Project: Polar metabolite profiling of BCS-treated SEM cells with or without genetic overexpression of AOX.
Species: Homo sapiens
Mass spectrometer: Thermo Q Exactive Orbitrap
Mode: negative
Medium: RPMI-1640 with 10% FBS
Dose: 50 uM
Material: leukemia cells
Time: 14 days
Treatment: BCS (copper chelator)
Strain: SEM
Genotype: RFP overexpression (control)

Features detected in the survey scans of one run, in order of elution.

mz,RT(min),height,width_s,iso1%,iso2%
184.038,9.83,8.9e4,9,-,-
135.045,9.83,8.5e4,15,-,-
145.087,9.83,7.3e4,21,-,-
686.125,9.85,6.8e5,9,31,13
689.129,9.85,9.6e4,10,21,-
300.049,9.85,1.5e5,10,-,-
158.127,9.85,1.5e5,49,-,-
237.124,9.85,1.3e5,77,-,-
198.060,9.85,9.1e4,6,-,-
334.125,9.85,8.7e4,9,-,-
99.045,9.85,7.9e4,21,-,-
112.999,9.85,7.1e4,15,-,-
223.134,9.85,6.9e4,7,-,-
354.072,9.87,2.2e5,10,5,-
525.036,9.87,2.2e5,11,-,-
251.024,9.88,3.3e5,9,21,-
96.009,9.88,1.1e5,31,-,-
191.010,9.88,9.8e4,7,-,-
155.071,9.88,9.0e4,12,-,-
459.065,9.88,8.7e4,10,-,-
242.176,9.88,7.5e4,24,-,-
86.025,9.88,7.1e4,15,-,-
345.058,9.88,7.0e4,16,-,-
225.150,9.88,6.4e4,9,-,-
155.108,9.88,6.4e4,18,-,-
267.072,9.88,5.7e4,12,-,-
252.525,9.88,5.7e4,6,-,-
307.065,9.90,1.2e6,10,6,5
227.129,9.90,6.0e4,12,-,-
175.018,9.90,3.2e5,10,-,-
197.979,9.90,2.7e5,12,-,-
392.051,9.90,2.6e5,12,-,-
175.033,9.90,2.3e5,18,-,-
197.978,9.90,2.2e5,19,-,-
136.040,9.90,2.2e5,348,-,-
678.077,9.90,2.0e5,9,-,-
473.080,9.90,1.9e5,12,34,-
197.057,9.90,1.7e5,7,-,-
858.141,9.90,1.7e5,10,-,-
174.964,9.90,1.3e5,9,-,-
192.988,9.90,1.3e5,10,-,-
226.083,9.90,1.2e5,6,-,-
260.071,9.90,8.6e4,9,-,-
177.004,9.90,8.1e4,30,-,-
90.971,9.90,7.6e4,7,-,-
530.104,9.90,7.5e4,7,-,-
406.008,9.90,7.0e4,9,-,-
389.031,9.90,6.6e4,12,-,-
135.971,9.90,6.6e4,16,-,-
236.037,9.90,6.5e4,9,-,-
286.050,9.90,6.2e4,12,-,-
526.085,9.92,5.8e4,10,-,-
675.073,9.93,1.2e6,9,29,14
306.985,9.93,6.5e5,4,-,-
257.981,9.93,6.1e5,4,17,19
71.014,9.93,3.5e5,15,-,-
566.980,9.93,2.8e5,6,28,-
193.035,9.93,1.2e5,13,-,-
412.064,9.93,1.1e5,7,-,-
570.998,9.93,1.1e5,3,-,-
489.075,9.93,8.1e4,12,-,-
197.913,9.93,7.4e4,10,-,-
221.082,9.93,6.5e4,4,-,-
319.040,9.93,6.3e4,12,-,-
227.092,9.93,5.6e4,15,-,-
241.180,9.93,5.6e4,6,-,-
683.059,9.95,5.6e4,10,-,-
697.054,9.95,1.5e5,9,43,13
365.002,9.95,8.6e4,10,-,-
229.012,9.95,5.7e4,7,-,-
249.061,9.95,5.7e4,15,-,-
537.016,9.95,5.6e4,9,-,-
115.040,9.98,3.8e5,63,-,-
371.019,9.98,1.7e5,10,-,-
546.098,9.98,1.4e5,13,-,-
475.066,9.98,1.4e5,15,-,-
446.033,9.98,9.2e4,9,32,-
248.983,9.98,8.1e4,12,-,-
402.987,9.98,7.4e4,7,-,-
100.986,9.98,7.2e4,15,-,-
173.118,9.98,7.2e4,6,-,-
528.039,9.98,6.3e4,13,-,-
341.026,9.98,6.2e4,7,-,-
190.950,9.98,6.1e4,6,-,-
564.111,9.98,6.1e4,12,-,-
423.022,9.98,5.7e4,9,-,-
112.988,10.00,8.9e5,12,-,-
431.076,10.00,2.5e5,17,-,-
127.999,10.00,1.9e5,36,-,-
220.147,10.00,8.8e4,12,-,-
335.042,10.00,6.1e4,6,-,-
557.029,10.00,5.9e4,7,-,-
168.984,10.00,5.7e4,7,-,-
390.036,10.03,9.1e5,18,-,-
425.003,10.03,3.9e5,15,-,-
218.031,10.03,3.2e5,51,-,-
147.023,10.03,1.7e5,7,-,-
487.099,10.03,1.7e5,9,-,-
339.057,10.03,1.6e5,12,27,-
96.977,10.03,1.3e5,171,-,-
129.014,10.03,1.2e5,9,-,-
100.012,10.03,1.1e5,30,-,-
385.015,10.03,1.0e5,10,-,-
323.015,10.03,8.4e4,9,-,-
170.028,10.03,8.0e4,162,-,-
208.046,10.03,7.3e4,7,-,-
157.014,10.03,6.9e4,10,-,-
423.058,10.03,6.4e4,9,-,-
153.092,10.03,6.3e4,9,-,-
599.021,10.03,6.2e4,7,-,-
178.992,10.03,6.2e4,7,-,-
172.142,10.03,6.1e4,6,-,-
147.021,10.03,6.1e4,7,-,-
164.056,10.05,5.1e5,21,-,-
166.044,10.05,1.5e5,28,-,-
103.040,10.05,1.3e5,33,-,-
191.090,10.05,8.4e4,20,-,-
193.008,10.05,7.7e4,32,-,-
93.001,10.05,7.4e4,31,-,-
428.057,10.08,1.0e6,18,-,-
429.058,10.08,4.9e5,14,14,-
211.134,10.08,7.8e4,10,-,-
94.030,10.08,7.2e4,7,-,-
448.004,10.08,6.4e4,6,-,-
259.022,10.08,5.9e4,12,-,-
617.033,10.08,5.8e4,10,-,-
439.012,10.08,5.6e4,14,-,-
443.013,10.10,3.4e5,16,-,-
346.047,10.10,2.3e5,11,-,-
303.053,10.10,1.3e5,8,-,-
520.990,10.10,1.1e5,15,36,-
505.061,10.10,6.5e4,6,-,-
294.049,10.10,4.4e5,11,-,-
73.029,10.10,4.3e5,18,-,-
152.980,10.10,2.1e5,23,-,-
323.029,10.10,1.6e5,9,18,-
584.124,10.10,1.2e5,14,-,-
381.013,10.10,9.7e4,8,-,-
362.041,10.10,8.7e4,6,-,-
184.961,10.10,7.4e4,12,-,-
173.026,10.10,7.1e4,6,-,-
442.053,10.10,5.9e4,14,-,-
679.130,10.10,5.6e4,7,-,-
145.014,10.13,1.1e6,30,-,-
364.057,10.13,3.8e5,11,-,-
130.998,10.13,2.5e5,23,-,-
346.056,10.13,1.7e5,12,-,-
343.029,10.13,1.7e5,18,-,-
331.048,10.13,1.2e5,6,-,-
361.039,10.13,1.2e5,17,-,-
447.992,10.13,1.0e5,12,-,-
313.044,10.13,9.8e4,11,-,-
466.001,10.13,8.9e4,9,-,-
216.020,10.13,7.5e4,13,-,-
189.052,10.13,7.3e4,45,-,-
505.030,10.13,6.4e4,14,-,-
81.046,10.13,6.3e4,9,-,-
265.056,10.13,6.0e4,12,-,-
125.024,10.13,5.6e4,7,-,-
423.039,10.15,3.4e5,18,-,-
441.049,10.15,2.5e5,15,-,-
461.023,10.15,1.1e5,15,-,-
486.076,10.15,7.0e4,9,-,-
444.016,10.15,6.1e4,12,-,-
302.533,10.15,3.2e5,9,37,-
217.016,10.15,2.2e5,21,-,-
211.034,10.15,1.4e5,21,-,-
381.542,10.15,1.3e5,5,-,-
481.039,10.15,1.3e5,14,36,-
129.014,10.15,1.2e5,15,-,-
147.077,10.15,1.1e5,15,-,-
640.032,10.15,1.1e5,11,-,-
566.113,10.15,1.1e5,12,-,-
487.020,10.15,1.0e5,16,-,-
169.016,10.15,9.1e4,59,-,-
379.030,10.15,9.0e4,20,-,-
146.981,10.15,8.9e4,6,-,-
191.008,10.15,7.9e4,12,-,-
163.113,10.15,7.9e4,56,-,-
454.571,10.15,7.3e4,9,-,-
193.035,10.15,6.3e4,8,-,-
225.025,10.15,6.1e4,8,-,-
424.042,10.18,3.9e5,26,-,-
248.973,10.18,3.6e5,166,-,-
426.956,10.18,2.9e5,21,20,11
405.029,10.18,2.0e5,19,-,-
88.012,10.18,2.0e5,21,-,-
147.025,10.18,1.3e5,6,-,-
191.012,10.18,1.2e5,11,-,-
377.017,10.18,1.1e5,25,-,-
251.017,10.18,7.9e4,15,-,-
263.017,10.18,5.7e4,5,-,-
613.143,10.20,3.2e5,11,-,-
258.038,10.20,2.0e5,8,-,-
175.017,10.20,1.9e5,8,-,-
361.018,10.20,1.2e5,9,-,-
123.015,10.20,5.9e4,21,-,-
471.025,10.20,5.6e4,17,-,-
112.988,10.23,7.6e5,15,-,-
341.073,10.23,4.2e5,33,12,-
281.028,10.23,1.5e5,15,-,-
294.993,10.23,1.3e5,17,-,-
253.050,10.23,1.1e5,9,-,-
313.004,10.23,9.1e4,12,-,-
614.146,10.23,7.5e4,9,27,-
448.003,10.23,6.3e4,6,-,-
628.059,10.23,6.2e4,12,-,-
125.097,10.23,6.1e4,6,-,-
372.971,10.23,5.6e4,8,-,-
170.009,10.23,5.5e4,53,-,-
406.031,10.27,2.5e5,30,-,-
425.038,10.28,1.2e6,28,12,-
408.031,10.28,1.6e5,12,-,-
440.998,10.28,7.7e4,8,-,-
155.108,10.28,6.4e4,32,-,-
100.986,10.28,6.4e4,52,-,-
257.981,10.30,2.2e5,3,15,17
95.980,10.30,1.8e5,170,-,-
197.977,10.30,1.7e5,12,-,-
247.030,10.30,1.5e5,11,-,-
173.045,10.30,5.9e4,15,-,-
407.027,10.32,9.3e5,18,-,-
423.022,10.33,6.0e5,9,14,-
755.079,10.33,2.0e5,12,36,-
415.036,10.33,1.4e5,8,-,-
421.024,10.33,1.1e5,9,-,-
166.014,10.33,8.1e4,36,-,-
154.981,10.33,7.7e4,14,-,-
130.051,10.33,7.5e4,27,-,-
377.034,10.33,6.8e4,9,-,-
417.052,10.33,6.6e4,11,-,-
365.009,10.35,7.0e4,13,-,-
143.108,10.36,9.0e5,14,-,-
228.996,10.36,2.9e5,12,-,-
175.032,10.36,1.7e5,18,-,-
437.019,10.36,1.5e5,9,10,-
459.001,10.36,9.5e4,6,-,-
197.914,10.36,8.5e4,14,-,-
112.999,10.36,6.6e4,18,-,-
211.134,10.36,6.4e4,26,-,-
200.974,10.36,6.0e4,11,-,-
142.051,10.36,5.8e4,29,-,-
109.041,10.36,5.8e4,24,-,-
422.026,10.38,1.7e5,9,-,-
175.032,10.38,1.5e5,9,-,-
399.044,10.38,9.3e4,10,-,-
96.009,10.38,8.5e4,32,-,-
155.071,10.38,8.0e4,56,-,-
197.007,10.38,7.3e4,14,-,-
135.971,10.41,6.6e4,17,-,-
213.077,10.41,5.6e4,12,-,-
347.040,10.43,3.5e5,12,13,-
151.040,10.43,2.4e5,118,-,-
366.068,10.43,1.6e5,27,-,-
169.087,10.43,1.5e5,168,-,-
231.027,10.43,1.1e5,9,-,-
172.958,10.43,1.1e5,55,-,-
187.061,10.46,7.0e4,26,-,-
228.205,10.46,6.5e4,20,-,-
121.029,10.48,9.1e5,220,-,-
112.988,10.48,5.1e5,14,-,-
78.959,10.48,2.2e5,9,-,-
211.097,10.48,6.0e4,27,-,-
103.004,10.51,2.6e5,14,-,-
294.083,10.51,1.8e5,26,-,-
229.012,10.51,8.6e4,8,-,-
153.092,10.51,7.7e4,23,-,-
102.019,10.51,7.4e4,26,-,-
149.045,10.51,6.9e4,46,-,-
111.045,10.51,6.9e4,29,-,-
116.080,10.51,6.4e4,23,-,-
373.039,10.53,7.7e4,6,-,-
197.977,10.53,2.1e5,29,-,-
133.087,10.53,9.7e4,74,-,-
338.026,10.53,7.3e4,11,-,-
197.999,10.53,7.3e4,15,-,-
175.017,10.56,2.1e5,15,-,-
86.025,10.56,1.6e5,14,-,-
174.963,10.56,1.1e5,9,-,-
339.057,10.56,1.1e5,14,-,-
197.913,10.56,8.7e4,11,-,-
172.142,10.56,6.2e4,35,-,-
261.109,10.58,1.2e5,9,-,-
375.038,10.58,4.7e5,11,14,2
359.043,10.58,4.5e5,9,17,-
172.025,10.58,3.1e5,12,-,-
393.048,10.58,2.6e5,12,14,-
175.033,10.58,1.8e5,20,-,-
175.019,10.58,1.7e5,9,-,-
323.062,10.58,1.6e5,18,6,-
358.046,10.58,1.3e5,9,-,-
360.026,10.58,1.1e5,8,-,-
374.041,10.58,1.1e5,12,-,-
265.020,10.58,9.7e4,10,-,-
278.998,10.58,9.5e4,11,-,-
348.058,10.58,7.9e4,9,25,-
178.992,10.58,7.8e4,26,-,-
337.041,10.58,6.5e4,10,-,-
145.123,10.58,6.3e4,24,-,-
361.022,10.60,4.7e5,8,15,-
351.057,10.60,2.8e5,9,19,-
342.057,10.60,5.6e4,13,-,-
333.059,10.61,1.1e6,8,15,3
127.004,10.61,5.8e5,49,-,-
201.004,10.61,5.1e5,18,8,-
365.036,10.61,4.3e5,20,-,-
177.004,10.61,2.3e5,11,-,-
349.041,10.61,1.7e5,12,-,-
395.027,10.61,1.1e5,9,-,-
229.035,10.61,7.7e4,11,-,-
392.052,10.61,7.5e4,9,-,-
259.970,10.61,7.4e4,11,-,-
390.981,10.61,6.7e4,15,-,-
136.994,10.61,6.7e4,38,-,-
253.002,10.61,6.5e4,11,-,-
125.061,10.61,5.8e4,11,-,-
118.998,10.61,5.8e4,29,-,-
259.022,10.63,8.6e5,11,9,3
309.046,10.63,3.2e5,15,-,-
78.959,10.63,3.0e5,12,-,-
174.017,10.63,1.5e5,20,-,-
177.040,10.63,9.7e4,20,-,-
221.060,10.63,8.4e4,11,-,-
193.035,10.63,6.8e4,11,-,-
206.030,10.63,6.6e4,14,-,-
285.018,10.65,1.2e5,9,-,-
362.077,10.65,6.2e4,9,-,-
378.073,10.65,5.9e4,9,-,-
395.064,10.66,1.0e6,8,16,-
320.067,10.66,6.0e5,6,-,-
365.054,10.66,4.7e5,8,-,-
359.119,10.66,4.3e5,8,11,-
397.080,10.66,4.1e5,8,15,-
277.033,10.66,4.0e5,9,9,-
201.038,10.66,3.6e5,11,-,-
379.069,10.66,3.3e5,9,-,-
299.015,10.66,3.0e5,11,-,-
363.074,10.66,2.8e5,9,13,-
182.964,10.66,2.2e5,146,-,-
216.928,10.66,2.0e5,12,-,-
283.030,10.66,2.0e5,11,-,-
215.033,10.66,1.6e5,11,-,-
366.108,10.66,1.3e5,7,-,-
396.083,10.66,1.2e5,8,-,-
159.030,10.66,1.1e5,12,-,-
364.057,10.66,1.1e5,8,-,-
235.013,10.66,7.8e4,12,-,-
237.989,10.66,7.4e4,12,-,-
205.052,10.66,6.9e4,11,-,-
219.036,10.66,6.9e4,14,-,-
137.940,10.66,6.7e4,49,-,-
198.918,10.66,6.7e4,9,-,-
221.012,10.66,6.7e4,6,-,-
284.022,10.66,6.7e4,6,-,-
293.051,10.66,5.8e4,17,-,-
175.087,10.66,5.7e4,17,-,-
128.997,10.66,5.6e4,49,-,-
367.105,10.68,3.8e5,8,16,-
239.077,10.68,3.1e5,10,15,-
225.061,10.68,8.8e4,11,-,-
362.995,10.68,7.9e4,11,-,-
143.108,10.69,8.0e5,14,-,-
275.021,10.69,6.9e5,6,10,-
349.022,10.69,6.4e5,14,-,-
351.038,10.69,5.1e5,8,10,-
333.027,10.69,4.9e5,8,10,-
394.068,10.69,2.6e5,9,-,-
236.988,10.69,2.5e5,9,-,-
174.947,10.69,2.1e5,11,-,-
125.024,10.69,2.0e5,14,-,-
274.025,10.69,1.8e5,5,-,-
194.946,10.69,1.7e5,12,-,-
319.011,10.69,1.6e5,9,-,-
141.019,10.69,1.6e5,11,-,-
176.936,10.69,1.5e5,14,-,-
314.965,10.69,1.4e5,7,-,-
170.994,10.69,1.4e5,9,-,-
314.905,10.69,1.2e5,9,-,-
332.030,10.69,1.2e5,9,-,-
308.992,10.69,1.1e5,3,-,-
116.035,10.69,1.0e5,58,-,-
350.042,10.69,1.0e5,9,-,-
315.016,10.69,1.0e5,7,-,-
254.913,10.69,9.6e4,10,-,-
399.041,10.69,7.9e4,6,-,-
184.961,10.69,7.6e4,33,-,-
166.014,10.69,7.6e4,23,-,-
164.028,10.69,7.5e4,12,-,-
179.120,10.69,7.5e4,9,-,-
366.040,10.69,7.3e4,13,-,-
386.969,10.69,7.2e4,3,-,-
167.038,10.69,7.1e4,17,-,-
463.073,10.69,6.6e4,11,-,-
318.015,10.69,5.9e4,6,-,-
461.057,10.69,5.8e4,5,-,-
316.036,10.70,3.7e5,10,-,-
71.014,10.71,3.3e5,35,-,-
197.994,10.71,2.0e5,68,-,-
133.018,10.71,2.0e5,9,-,-
273.073,10.71,1.7e5,9,-,-
